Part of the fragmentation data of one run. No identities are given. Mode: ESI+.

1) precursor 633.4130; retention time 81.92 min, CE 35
<mzs>221.170 234.227 237.161 286.338 287.240 299.292 312.345 391.311 407.338 442.477 455.476 508.461 534.533 541.385 556.333 573.504 598.392 600.384 601.508 614.516 615.510 616.557</mzs>
<intensities>14 6 3 3 3 3 3 3 4 6 4 6 5 5 5 4 5 100 3 5 21 12</intensities>

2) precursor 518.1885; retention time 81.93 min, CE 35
<mzs>161.134 162.174 184.107 245.153 257.161 292.164 295.278 300.075 323.114 324.225 364.284 365.234 383.656 405.499 425.336 432.838 440.291 443.477 459.361 474.180 499.415 500.368</mzs>
<intensities>10 5 28 5 5 33 4 6 72 100 7 4 4 7 8 7 7 5 8 6 27 80</intensities>

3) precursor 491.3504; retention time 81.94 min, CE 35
<mzs>165.090 173.068 175.122 183.092 185.191 187.031 203.130 209.186 221.174 223.027 225.096 227.177 239.218 261.215 265.236 283.294 337.340 338.311 385.280 399.339 455.134 473.446</mzs>
<intensities>7 9 7 5 6 11 7 17 24 7 6 6 6 7 13 16 7 9 40 100 6 28</intensities>

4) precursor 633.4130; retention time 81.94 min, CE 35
<mzs>207.162 221.138 234.231 287.222 299.348 312.320 313.312 442.394 455.428 494.514 508.421 534.755 541.428 556.501 582.716 588.649 598.624 600.363 601.467 615.624 616.469 617.518</mzs>
<intensities>2 18 4 3 3 4 3 6 4 3 6 5 5 3 3 3 3 100 40 13 21 7</intensities>

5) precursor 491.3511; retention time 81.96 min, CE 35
<mzs>159.043 165.121 171.171 173.068 175.152 183.052 187.187 203.231 209.232 221.101 223.111 225.130 261.192 265.257 283.180 325.366 337.317 338.291 385.395 399.340 455.447 473.367</mzs>
<intensities>7 7 6 7 7 9 10 6 13 20 9 6 7 10 19 6 6 7 43 100 6 31</intensities>

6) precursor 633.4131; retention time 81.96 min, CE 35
<mzs>208.149 221.062 234.199 247.098 287.293 312.239 391.471 402.229 407.486 442.473 494.441 508.294 534.566 541.257 556.482 598.061 599.323 600.436 601.504 615.456 616.448 617.586</mzs>
<intensities>4 19 4 4 4 4 3 5 4 9 4 7 4 4 6 5 11 100 34 14 18 4</intensities>

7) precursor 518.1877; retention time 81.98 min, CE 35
<mzs>161.035 161.954 163.164 184.111 238.005 291.254 292.265 323.160 324.128 329.401 349.335 365.122 368.235 376.398 405.438 425.404 455.274 474.369 482.349 494.991 499.381 500.353</mzs>
<intensities>13 6 6 13 6 34 51 88 100 6 8 9 5 8 10 10 6 6 6 5 38 52</intensities>

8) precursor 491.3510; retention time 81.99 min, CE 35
<mzs>165.122 173.131 175.156 187.032 203.099 207.114 209.106 211.163 221.179 223.259 237.135 261.259 265.313 283.222 287.260 299.233 311.291 325.300 385.313 399.442 455.475 473.411</mzs>
<intensities>6 5 7 9 6 6 19 5 18 7 6 9 12 18 5 6 7 6 37 100 5 31</intensities>

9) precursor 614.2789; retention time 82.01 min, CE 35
<mzs>314.323 387.333 415.414 417.068 427.659 446.119 499.260 501.659 521.247 533.352 540.071 543.192 551.031 567.606 568.458 582.352 584.639 585.498 595.495 596.557 604.883 605.531</mzs>
<intensities>8 9 11 11 8 8 8 8 8 8 11 8 8 8 10 12 10 12 100 49 16 11</intensities>

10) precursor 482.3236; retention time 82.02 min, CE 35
<mzs>184.023 464.406</mzs>
<intensities>37 100</intensities>

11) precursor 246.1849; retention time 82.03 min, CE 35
<mzs>97.054 105.032 122.001 125.015 142.031 148.021 190.102 232.146</mzs>
<intensities>2 70 100 3 2 21 3 5</intensities>

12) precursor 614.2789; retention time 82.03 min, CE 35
<mzs>203.152 281.083 284.314 305.152 328.255 445.036 457.076 480.273 488.305 515.627 546.399 548.341 551.132 553.783 567.661 568.820 578.393 582.871 591.418 595.688 596.495 604.850</mzs>
<intensities>11 18 14 15 22 19 20 20 17 12 19 41 11 23 12 18 17 31 13 100 62 14</intensities>

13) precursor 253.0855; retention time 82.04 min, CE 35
<mzs>105.108 119.116 129.013 133.069 150.956 152.140 161.121 169.198 179.076 183.110 193.137 194.170 197.090 207.110 209.166 211.173 212.040 217.220 225.168 235.028 237.204 238.000</mzs>
<intensities>8 17 7 9 100 6 8 7 8 8 23 32 13 8 8 9 10 10 34 46 11 21</intensities>

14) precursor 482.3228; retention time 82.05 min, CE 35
<mzs>184.016 464.428</mzs>
<intensities>35 100</intensities>

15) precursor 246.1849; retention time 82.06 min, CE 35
<mzs>105.008 122.010 125.053 148.021 190.087 232.018</mzs>
<intensities>63 100 2 19 3 3</intensities>

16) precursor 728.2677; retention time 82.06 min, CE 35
<mzs>337.216 349.346 357.256 383.321 392.292 410.895 445.919 450.133 464.175 500.869 565.569 591.207 599.531 637.195 650.199 678.488 683.883 695.871 696.607 709.482 710.560 712.326</mzs>
<intensities>21 22 21 31 21 17 20 32 24 17 30 19 19 29 21 19 35 39 66 67 100 23</intensities>

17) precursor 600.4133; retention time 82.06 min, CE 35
<mzs>203.212 207.182 209.013 221.156 235.177 263.100 281.316 286.273 364.174 365.261 373.231 377.263 379.248 391.348 425.368 426.494 507.364 508.407 563.441 564.564 581.455 582.455</mzs>
<intensities>8 12 8 46 10 7 11 12 8 7 7 8 7 26 28 9 100 51 7 8 74 50</intensities>

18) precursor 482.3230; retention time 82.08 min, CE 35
<mzs>184.103 464.377</mzs>
<intensities>35 100</intensities>

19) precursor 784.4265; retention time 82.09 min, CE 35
<mzs>604.478 622.521 766.545</mzs>
<intensities>15 100 2</intensities>

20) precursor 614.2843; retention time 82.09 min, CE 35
<mzs>211.199 215.083 328.106 365.375 382.898 411.905 448.432 459.452 498.462 511.599 533.581 539.502 553.502 554.302 567.704 570.432 571.275 577.244 579.509 582.994 595.515 596.424</mzs>
<intensities>11 19 15 16 11 16 17 12 11 11 10 22 19 17 26 14 13 11 12 12 97 100</intensities>

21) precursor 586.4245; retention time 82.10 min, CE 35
<mzs>198.229 221.169 222.194 223.145 377.382 378.328 379.395 380.351 387.344 391.348 401.470 427.523 478.526 479.462 480.412 492.564 493.458 494.543 549.552 567.450 568.430 569.385</mzs>
<intensities>8 15 17 7 8 9 14 7 8 7 7 13 10 8 7 56 100 59 11 58 30 7</intensities>

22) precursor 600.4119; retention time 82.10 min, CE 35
<mzs>183.071 209.077 221.093 223.170 225.205 237.154 286.188 289.164 311.211 373.149 377.326 378.421 391.347 411.332 425.439 441.427 507.371 508.490 563.515 564.664 581.517 582.550</mzs>
<intensities>8 7 38 7 7 7 9 8 8 7 6 7 16 7 19 8 100 32 12 7 69 29</intensities>

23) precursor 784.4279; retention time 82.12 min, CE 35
<mzs>604.541 622.453 766.536</mzs>
<intensities>16 100 3</intensities>

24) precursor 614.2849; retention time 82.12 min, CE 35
<mzs>365.300 383.421 387.333 425.338 437.511 477.760 486.930 501.176 509.619 521.393 523.530 526.970 554.339 567.874 577.311 578.511 581.560 591.116 592.065 595.426 596.419 605.183</mzs>
<intensities>19 14 17 14 17 19 18 14 15 17 14 22 21 17 15 31 16 24 35 100 95 17</intensities>

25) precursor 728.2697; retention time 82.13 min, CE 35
<mzs>290.347 400.287 416.139 418.421 439.715 471.377 531.722 547.509 553.568 607.457 632.374 635.873 639.048 650.038 666.101 667.621 690.561 699.843 702.596 709.460 710.466 711.614</mzs>
<intensities>30 23 24 52 26 22 27 48 24 26 41 33 47 36 29 38 26 25 35 100 45 26</intensities>

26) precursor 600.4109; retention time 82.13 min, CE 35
<mzs>209.072 221.136 233.207 235.205 237.066 247.271 259.259 270.999 286.154 287.239 289.160 379.328 391.290 425.402 441.460 506.909 507.515 508.504 563.629 564.584 581.442 582.459</mzs>
<intensities>10 43 8 7 9 8 8 7 17 10 8 7 19 18 7 12 100 46 11 7 66 34</intensities>

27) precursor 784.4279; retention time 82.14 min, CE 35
<mzs>390.419 604.493 605.392 622.533 623.440 766.620 767.494</mzs>
<intensities>2 13 19 71 100 2 5</intensities>

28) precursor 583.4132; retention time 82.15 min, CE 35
<mzs>207.155 208.975 221.193 235.163 247.274 364.302 375.299 377.398 385.322 399.449 425.429 430.408 477.451 491.427 547.653 565.467</mzs>
<intensities>2 4 12 3 2 3 3 4 4 6 10 2 5 100 2 14</intensities>

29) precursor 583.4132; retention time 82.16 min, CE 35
<mzs>175.192 207.150 209.144 221.109 235.264 247.279 261.223 357.315 364.281 375.337 377.395 385.364 399.390 425.296 426.394 477.467 491.460 492.517 527.630 547.604 565.512 566.561</mzs>
<intensities>4 3 4 17 3 3 3 4 3 4 8 5 6 14 4 9 100 35 3 4 21 8</intensities>

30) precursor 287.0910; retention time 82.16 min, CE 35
<mzs>200.987 202.110 203.007 215.051</mzs>
<intensities>5 8 100 2</intensities>

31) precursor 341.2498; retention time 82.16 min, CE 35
<mzs>109.050 121.004 135.069 146.948 149.136 161.083 217.201 231.169 245.171 247.312 305.330 323.246</mzs>
<intensities>2 3 5 2 2 2 3 2 2 6 2 100</intensities>

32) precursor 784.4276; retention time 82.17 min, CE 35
<mzs>604.528 622.411 766.441</mzs>
<intensities>17 100 2</intensities>

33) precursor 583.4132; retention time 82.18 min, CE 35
<mzs>207.127 209.101 221.164 235.053 247.173 261.100 287.216 359.436 364.375 377.384 385.463 399.353 425.443 477.497 491.435 547.414 565.554</mzs>
<intensities>3 2 13 2 3 2 2 2 3 5 4 7 9 6 100 2 15</intensities>

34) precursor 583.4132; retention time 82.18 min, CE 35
<mzs>203.134 207.137 209.139 221.104 222.239 235.264 247.020 357.325 364.296 375.381 377.200 385.371 399.376 425.376 426.431 477.332 491.419 492.444 509.485 547.386 565.477 566.443</mzs>
<intensities>3 4 3 21 3 3 4 3 3 4 8 3 4 12 3 6 100 39 3 4 21 8</intensities>

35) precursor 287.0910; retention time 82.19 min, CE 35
<mzs>201.067 202.208 203.041 215.026</mzs>
<intensities>5 8 100 2</intensities>

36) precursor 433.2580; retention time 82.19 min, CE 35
<mzs>135.022 137.076 146.983 149.177 151.022 155.099 165.104 169.137 215.206 233.188 251.117 269.159 397.299 401.184 405.290 414.224 415.193</mzs>
<intensities>3 3 8 3 2 3 3 2 21 31 100 31 2 2 2 4 28</intensities>

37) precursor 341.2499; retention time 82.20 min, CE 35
<mzs>121.001 135.091 149.156 161.074 231.157 247.299 305.351 323.218</mzs>
<intensities>3 4 2 3 3 5 3 100</intensities>

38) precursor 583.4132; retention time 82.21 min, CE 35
<mzs>175.092 207.128 209.057 221.126 223.240 247.222 275.234 287.315 289.280 364.431 375.324 377.216 385.404 399.491 425.376 477.390 491.427 547.571 565.472</mzs>
<intensities>2 2 3 14 2 3 2 2 2 2 3 4 6 6 11 6 100 3 14</intensities>

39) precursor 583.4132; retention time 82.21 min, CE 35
<mzs>207.061 209.206 221.103 235.148 247.212 261.165 287.208 357.379 364.254 375.244 377.379 385.358 390.466 399.308 425.341 426.419 477.494 491.452 492.440 547.465 565.500 566.491</mzs>
<intensities>3 4 17 3 4 4 3 4 3 5 9 5 4 5 15 4 6 100 38 3 22 8</intensities>

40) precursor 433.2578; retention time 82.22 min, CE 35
<mzs>135.041 137.023 147.037 151.130 155.038 164.941 169.124 187.174 215.113 233.226 251.195 268.997 386.992 414.366 415.243</mzs>
<intensities>4 3 10 3 2 3 3 2 25 28 100 34 2 4 24</intensities>

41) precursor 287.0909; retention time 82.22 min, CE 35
<mzs>201.010 202.959</mzs>
<intensities>5 100</intensities>

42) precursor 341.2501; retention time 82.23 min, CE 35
<mzs>109.050 121.063 135.093 146.951 161.131 217.116 231.141 245.161 305.280 323.284</mzs>
<intensities>2 4 5 2 2 3 3 3 4 100</intensities>

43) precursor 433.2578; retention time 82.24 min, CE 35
<mzs>133.108 135.042 137.105 146.992 151.076 165.065 215.179 233.224 251.141 269.014 414.399 415.144</mzs>
<intensities>3 3 3 7 2 3 25 27 100 30 4 20</intensities>

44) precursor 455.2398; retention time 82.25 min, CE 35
<mzs>291.208 292.212 313.324 314.230 436.298 437.315</mzs>
<intensities>100 3 8 3 3 4</intensities>

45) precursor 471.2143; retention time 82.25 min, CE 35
<mzs>161.051 218.048 267.070 307.281 309.302 317.914 332.849 359.137 382.272 410.732 415.267 425.366 429.230 430.176 435.179 436.968 441.284 446.993 447.689 452.395 453.340 462.261</mzs>
<intensities>6 41 6 100 6 9 14 6 6 7 6 10 18 59 7 6 6 21 13 30 45 10</intensities>

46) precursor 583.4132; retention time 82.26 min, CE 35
<mzs>207.049 221.214 222.171 247.222 310.203 376.332 377.421 378.349 385.315 386.457 391.206 400.434 425.513 426.347 478.421 491.599 492.462 493.439 510.471 548.480 566.462 567.539</mzs>
<intensities>4 10 6 4 3 4 4 8 3 5 5 6 4 10 7 28 100 28 4 4 36 11</intensities>

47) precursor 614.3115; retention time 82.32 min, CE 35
<mzs>219.158 236.271 277.236 365.367 371.328 396.299 413.373 510.427 520.341 539.330 553.657 567.673 569.662 577.324 581.482 584.307 586.062 595.431 596.316 597.389 600.262 604.614</mzs>
<intensities>11 10 10 15 10 9 17 10 10 15 12 17 10 15 14 9 9 100 39 16 9 10</intensities>

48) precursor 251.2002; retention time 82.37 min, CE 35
<mzs>81.024 94.964 108.992 119.058 121.014 123.065 133.083 135.009 137.120 145.017 148.998 151.096 155.023 159.148 167.187 169.045 181.114 187.160 191.214 195.140 215.145 233.159</mzs>
<intensities>7 9 12 5 12 11 15 20 12 6 9 12 6 5 5 8 7 7 6 9 100 99</intensities>

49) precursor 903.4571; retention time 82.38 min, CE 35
<mzs>277.197 289.242 307.200 471.176 884.732</mzs>
<intensities>4 12 99 100 3</intensities>

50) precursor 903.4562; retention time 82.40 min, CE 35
<mzs>277.240 289.158 307.261 471.255 884.566</mzs>
<intensities>5 10 86 100 2</intensities>

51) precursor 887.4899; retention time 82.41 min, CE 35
<mzs>251.293 261.237 273.216 291.135 436.454 455.239 472.345 487.129 617.326 694.493 716.578 724.560 752.695 756.758 761.575 799.652 808.734 829.785 840.286 854.576 868.548 869.273</mzs>
<intensities>5 6 20 33 4 100 5 4 4 5 5 17 6 5 8 7 4 4 6 4 15 5</intensities>

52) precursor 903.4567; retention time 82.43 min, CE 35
<mzs>277.172 289.192 307.192 471.265</mzs>
<intensities>4 13 95 100</intensities>

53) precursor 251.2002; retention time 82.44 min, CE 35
<mzs>80.979 95.058 96.999 109.000 119.030 121.121 123.015 133.115 135.123 137.075 145.117 149.153 151.069 155.077 159.116 169.010 181.052 187.203 191.218 195.095 215.131 233.242</mzs>
<intensities>7 10 5 11 5 10 10 12 21 13 5 9 13 6 5 6 5 6 7 11 98 100</intensities>

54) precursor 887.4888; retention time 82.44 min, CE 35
<mzs>261.244 273.175 291.224 455.295 486.984 491.350 506.085 560.360 600.727 604.577 693.571 725.684 735.224 775.482 792.255 801.379 829.609 843.028 845.561 851.114 868.637 869.547</mzs>
<intensities>4 31 53 100 4 5 5 4 3 3 4 7 5 8 3 3 4 3 3 4 17 11</intensities>

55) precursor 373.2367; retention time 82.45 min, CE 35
<mzs>154.941 188.850 191.147 203.098 204.132 205.151 207.157 223.042 234.919 255.306 256.174 272.175 273.328 311.326 317.342 331.401 336.402 337.348 354.398 355.311 356.347 357.214</mzs>
<intensities>10 11 15 11 9 15 11 11 10 11 11 8 22 12 13 9 15 26 72 100 8 9</intensities>

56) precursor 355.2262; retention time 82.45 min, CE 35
<mzs>149.022 151.117 189.057 191.045 205.083 217.077 231.179 255.085 257.167 271.271 281.136 295.214 299.216 313.885 337.210</mzs>
<intensities>100 4 2 13 13 4 4 5 66 4 4 2 7 2 52</intensities>

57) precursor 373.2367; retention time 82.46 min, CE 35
<mzs>130.131 189.107 203.240 204.069 207.128 216.041 257.256 261.126 279.170 281.349 287.239 289.072 299.054 311.243 316.911 332.147 335.824 336.950 341.379 345.103 354.295 355.182</mzs>
<intensities>3 6 7 6 5 7 5 6 3 13 5 3 4 6 5 4 10 8 3 5 65 100</intensities>

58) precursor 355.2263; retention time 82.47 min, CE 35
<mzs>149.046 151.073 191.136 203.090 205.119 217.199 229.191 231.246 255.075 257.171 271.273 273.053 281.171 295.160 299.241 337.182</mzs>
<intensities>100 4 14 2 12 4 2 4 6 76 6 4 5 4 9 54</intensities>

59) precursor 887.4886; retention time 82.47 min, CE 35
<mzs>261.228 273.168 291.262 308.929 455.348 472.249 549.570 623.490 650.132 709.044 715.382 722.138 752.559 753.287 788.951 820.778 824.948 841.780 851.658 868.845 869.633 870.808</mzs>
<intensities>4 15 48 3 100 3 3 2 2 2 2 3 6 3 3 2 4 5 4 7 4 3</intensities>

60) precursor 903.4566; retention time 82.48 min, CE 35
<mzs>277.229 289.189 307.217 308.159 471.191 472.204</mzs>
<intensities>5 14 99 12 100 19</intensities>

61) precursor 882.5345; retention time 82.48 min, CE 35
<mzs>438.160 472.128 520.778 541.541 567.178 602.316 651.128 666.076 677.098 683.481 705.733 718.004 719.636 720.490 803.700 806.896 820.731 826.997 837.692 845.931 863.434 864.662</mzs>
<intensities>19 16 18 29 22 26 30 24 17 18 19 100 35 35 31 29 25 26 21 34 87 67</intensities>

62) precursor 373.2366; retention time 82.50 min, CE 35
<mzs>151.116 167.120 177.121 191.020 197.081 198.121 203.211 204.975 257.185 272.177 273.214 283.292 314.828 327.267 329.213 331.177 332.225 337.212 345.024 354.367 355.251 356.415</mzs>
<intensities>14 9 13 14 9 12 10 15 10 10 26 30 15 9 13 8 12 14 22 32 100 8</intensities>

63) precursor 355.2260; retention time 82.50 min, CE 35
<mzs>149.006 151.151 191.125 205.123 217.228 231.183 255.154 257.150 271.245 273.310 281.176 295.189 299.189 337.225</mzs>
<intensities>100 3 13 14 3 4 5 63 6 2 3 2 8 47</intensities>

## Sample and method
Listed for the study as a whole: Petroselinum crispum, blank sample
Instrument: LTQ-FT (Thermo Fisher Scientific)
This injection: tissue: shoot; cultivar: Paramount; treatment: cultivation shelf grown; organism: Petroselinum crispum
Dataset: LC-MS analysis of parsley
Repository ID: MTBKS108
